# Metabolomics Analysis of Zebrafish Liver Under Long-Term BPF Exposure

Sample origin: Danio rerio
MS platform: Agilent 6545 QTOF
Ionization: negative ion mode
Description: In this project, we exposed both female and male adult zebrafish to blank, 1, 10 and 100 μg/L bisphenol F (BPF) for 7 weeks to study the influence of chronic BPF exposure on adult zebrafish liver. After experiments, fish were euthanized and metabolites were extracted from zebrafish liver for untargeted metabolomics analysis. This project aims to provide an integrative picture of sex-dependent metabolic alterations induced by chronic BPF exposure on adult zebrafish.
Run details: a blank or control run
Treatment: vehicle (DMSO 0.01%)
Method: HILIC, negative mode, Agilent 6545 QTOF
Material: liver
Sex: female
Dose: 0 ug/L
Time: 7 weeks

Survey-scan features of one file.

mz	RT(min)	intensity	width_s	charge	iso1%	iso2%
262.1	1.27	1.0e3	4	-	-	-
129.1	1.27	8.5e2	5	-	-	-
352.3	1.27	6.0e2	6	-	-	-
556.3	1.29	1.9e5	4	1	18	2
514.3	1.29	1.1e4	3	-	-	-
91.0	1.29	1.0e4	44	-	-	-
452.3	1.29	5.4e3	4	-	-	-
547.3	1.29	2.3e3	4	-	-	-
237.1	1.29	1.7e3	10	-	-	-
597.3	1.29	1.5e3	4	1	31	-
103.0	1.29	1.5e3	5	-	-	-
115.1	1.29	1.4e3	4	-	-	-
238.1	1.29	1.2e3	4	-	-	-
75.0	1.29	6.5e2	43	-	-	-
290.1	1.29	4.8e2	7	-	-	-
242.0	1.30	3.6e3	4	-	-	-
228.0	1.30	3.3e3	4	1	13	-
234.1	1.30	1.7e3	4	-	-	-
89.0	1.32	1.1e3	6	-	-	-
214.9	1.32	4.7e2	22	-	-	-
169.1	1.34	6.6e2	9	-	-	-
184.1	1.34	5.3e2	9	-	-	-
173.0	1.35	2.6e3	25	-	-	-
214.0	1.35	5.9e2	15	-	-	-
208.9	1.35	5.1e2	20	-	-	-
155.0	1.35	4.9e2	33	-	-	-
84.0	1.37	2.2e3	17	-	-	-
783.2	1.37	7.5e2	13	-	-	-
705.3	1.39	1.6e4	13	1	28	13
560.9	1.52	1.1e3	20	-	-	-
123.9	1.52	9.4e2	28	-	-	-
125.9	1.52	6.6e2	29	-	-	-
105.9	1.53	7.1e2	27	-	-	-
136.0	1.60	5.7e2	6	-	-	-
485.1	1.60	4.9e2	24	-	-	-
97.0	1.62	7.9e2	45	-	-	-
426.8	1.62	6.3e2	26	-	-	-
157.1	1.62	5.1e2	37	-	-	-
339.9	1.63	2.6e3	30	-	-	-
337.9	1.65	6.9e3	30	-	-	-
336.9	1.65	8.1e2	21	-	-	-
297.2	1.65	6.8e2	19	-	-	-
428.8	1.65	6.4e2	22	-	-	-
115.1	1.65	5.4e2	8	-	-	-
136.0	1.67	7.9e2	13	-	-	-
101.0	1.67	6.7e2	14	-	-	-
276.9	1.67	4.9e2	9	-	-	-
311.2	1.68	1.7e3	17	1	20	-
258.9	1.68	1.3e3	10	-	-	-
205.9	1.68	7.9e2	12	-	-	-
840.5	1.68	5.4e2	10	-	-	-
171.0	1.68	5.0e2	14	-	-	-
885.5	1.68	4.9e2	10	-	-	-
866.6	1.70	3.8e3	11	1	46	22
820.6	1.70	2.0e3	11	1	45	-
325.2	1.70	1.4e3	16	-	-	-
199.0	1.70	8.6e2	12	-	-	-
339.2	1.70	7.1e2	18	-	-	-
194.9	1.70	6.7e2	14	-	-	-
762.5	1.70	5.7e2	13	-	-	-
894.6	1.70	5.0e2	12	-	-	-
890.6	1.70	4.9e2	10	-	-	-
166.1	1.72	7.3e3	12	1	6	-
892.6	1.72	7.9e2	12	1	48	-
213.1	1.72	6.7e2	9	-	-	-
790.5	1.72	6.6e2	11	1	53	-
293.2	1.72	6.5e2	18	-	-	-
261.0	1.72	6.0e2	6	-	-	-
883.5	1.73	5.1e2	14	-	-	-
116.9	1.75	3.0e3	14	-	-	-
203.9	1.75	9.2e2	13	-	-	-
249.0	1.77	9.1e4	17	1	1	-
113.0	1.77	1.3e3	14	-	-	-
827.2	1.77	8.5e2	8	1	43	-
114.9	1.78	6.7e3	14	-	-	-
742.4	1.78	2.3e3	9	1	42	-
498.3	1.78	1.7e3	5	-	-	-
553.3	1.78	1.1e3	9	-	-	-
183.0	1.78	9.7e2	14	-	-	-
239.1	1.78	4.9e2	13	-	-	-
531.3	1.80	5.0e5	7	1	23	5
529.3	1.82	1.8e3	6	1	26	-
556.3	1.83	7.3e4	3	1	17	-
228.0	1.83	1.9e4	4	-	-	-
242.0	1.83	7.5e3	5	1	10	-
582.3	1.83	6.9e3	4	-	-	-
237.1	1.83	4.9e3	4	1	16	-
584.4	1.83	4.3e3	4	-	-	-
540.3	1.83	4.2e3	4	-	-	-
524.3	1.83	3.9e3	3	-	-	-
238.1	1.83	3.1e3	4	-	-	-
115.0	1.83	1.6e3	4	-	-	-
248.1	1.83	1.2e3	4	-	-	-
87.0	1.83	9.6e2	4	-	-	-
241.1	1.83	8.0e2	4	-	-	-
121.0	1.85	1.6e4	3	-	-	-
547.3	1.85	1.1e4	4	1	29	-
452.3	1.85	6.4e3	4	-	-	-
480.3	1.85	4.8e3	3	-	-	-
597.3	1.85	3.4e3	3	-	-	-
129.0	1.85	3.2e3	4	-	-	-
599.3	1.85	2.0e3	3	-	-	-
409.2	1.85	2.0e3	4	-	-	-
115.1	1.85	1.5e3	5	-	-	-
264.1	1.85	7.0e2	4	-	-	-
514.3	1.87	5.3e4	4	1	21	4
91.0	1.87	7.9e3	130	1	7	-
101.1	1.87	1.4e3	4	-	-	-
246.0	1.87	1.0e3	3	-	-	-
97.0	1.88	7.3e2	5	-	-	-
355.1	1.88	7.1e2	5	-	-	-
224.1	1.90	1.4e3	5	-	-	-
117.1	1.90	1.2e3	6	-	-	-
275.6	1.92	5.0e3	7	1	14	-
276.1	1.92	1.5e3	6	-	-	-
121.0	1.92	1.1e3	9	-	-	-
705.3	1.92	4.8e2	7	-	-	-
362.6	1.93	9.5e2	6	-	-	-
730.3	1.93	9.0e2	7	1	58	-
341.1	1.93	6.0e2	6	-	-	-
210.0	1.93	5.4e2	8	-	-	-
190.1	1.93	5.1e2	4	-	-	-
556.4	1.95	2.6e3	7	-	-	-
143.1	1.97	4.8e2	31	-	-	-
134.0	1.98	4.0e3	7	-	-	-
81.0	2.00	6.0e2	10	-	-	-
280.1	2.02	2.1e3	9	-	-	-
215.0	2.02	4.7e2	16	-	-	-
96.0	2.03	1.1e3	151	-	-	-
498.3	2.05	5.6e3	9	1	26	8
672.3	2.06	2.2e3	10	1	38	17
77.0	2.06	1.2e3	151	-	-	-
188.0	2.06	1.2e3	9	-	-	-
177.0	2.13	8.7e2	10	-	-	-
234.1	2.15	8.5e3	12	1	11	-
145.0	2.15	2.3e3	10	-	-	-
97.0	2.15	7.6e2	6	-	-	-
143.1	2.15	5.5e2	33	-	-	-
408.0	2.16	2.0e3	11	1	21	19
154.9	2.20	5.7e2	47	-	-	-
231.6	2.21	1.9e3	12	-	-	-
111.0	2.23	1.7e3	7	-	-	-
111.0	2.23	1.3e3	9	-	-	-
83.0	2.25	1.2e3	14	-	-	-
173.0	2.26	3.4e3	47	-	-	-
311.2	2.28	9.0e2	43	-	-	-
267.0	2.30	8.0e2	10	-	-	-
89.0	2.30	4.8e2	48	-	-	-
97.0	2.31	8.0e2	11	-	-	-
237.1	2.31	7.9e2	45	-	-	-
157.1	2.31	5.0e2	12	-	-	-
477.2	2.33	6.3e2	14	-	-	-
210.0	2.35	1.7e3	10	-	-	-
185.0	2.35	1.4e3	11	-	-	-
85.0	2.35	5.9e2	12	-	-	-
297.2	2.35	5.4e2	50	-	-	-
330.1	2.38	6.2e2	13	-	-	-
539.2	2.40	9.7e2	14	-	-	-
224.5	2.40	9.1e2	15	-	-	-
103.0	2.41	1.6e3	13	-	-	-
414.9	2.41	6.9e2	34	-	-	-
232.9	2.41	6.4e2	49	-	-	-
335.9	2.41	5.3e2	45	-	-	-
87.0	2.46	1.0e3	11	-	-	-
208.9	2.46	7.1e2	45	-	-	-
336.9	2.48	2.4e3	45	-	-	-
75.0	2.50	5.5e2	110	-	-	-
537.2	2.55	6.6e2	12	-	-	-
143.1	2.55	5.2e2	9	-	-	-
350.2	2.56	5.5e2	13	-	-	-
97.0	2.58	7.8e2	14	-	-	-
474.8	2.58	6.6e2	34	-	-	-
396.9	2.58	5.6e2	42	-	-	-
258.9	2.60	6.7e2	122	-	-	-
195.0	2.61	8.2e2	13	-	-	-
189.0	2.63	7.1e2	11	-	-	-
157.1	2.63	5.0e2	23	-	-	-
256.2	2.69	4.9e2	22	-	-	-
236.0	2.71	2.2e3	13	-	-	-
236.0	2.71	5.5e2	16	-	-	-
273.1	2.73	5.1e2	7	-	-	-
143.1	2.78	5.9e2	15	-	-	-
220.1	2.81	5.9e2	10	-	-	-
266.1	2.81	4.8e2	10	-	-	-
134.0	2.84	2.8e3	12	-	-	-
357.1	2.86	2.8e3	15	1	22	-
143.1	2.86	5.4e2	9	-	-	-
188.1	2.88	4.9e2	16	-	-	-
87.0	2.91	5.9e2	41	-	-	-
157.1	2.91	4.6e2	14	-	-	-
221.0	2.96	3.2e3	16	-	-	-
395.0	2.96	8.6e2	15	-	-	-
263.0	2.98	3.3e3	14	1	11	-
117.0	2.98	1.8e3	16	-	-	-
91.0	2.99	9.2e2	12	-	-	-
143.1	2.99	5.3e2	7	-	-	-
166.0	3.03	7.7e3	13	1	4	5
144.0	3.03	5.4e2	13	-	-	-
97.0	3.06	7.7e2	18	-	-	-
87.0	3.06	4.9e2	14	-	-	-
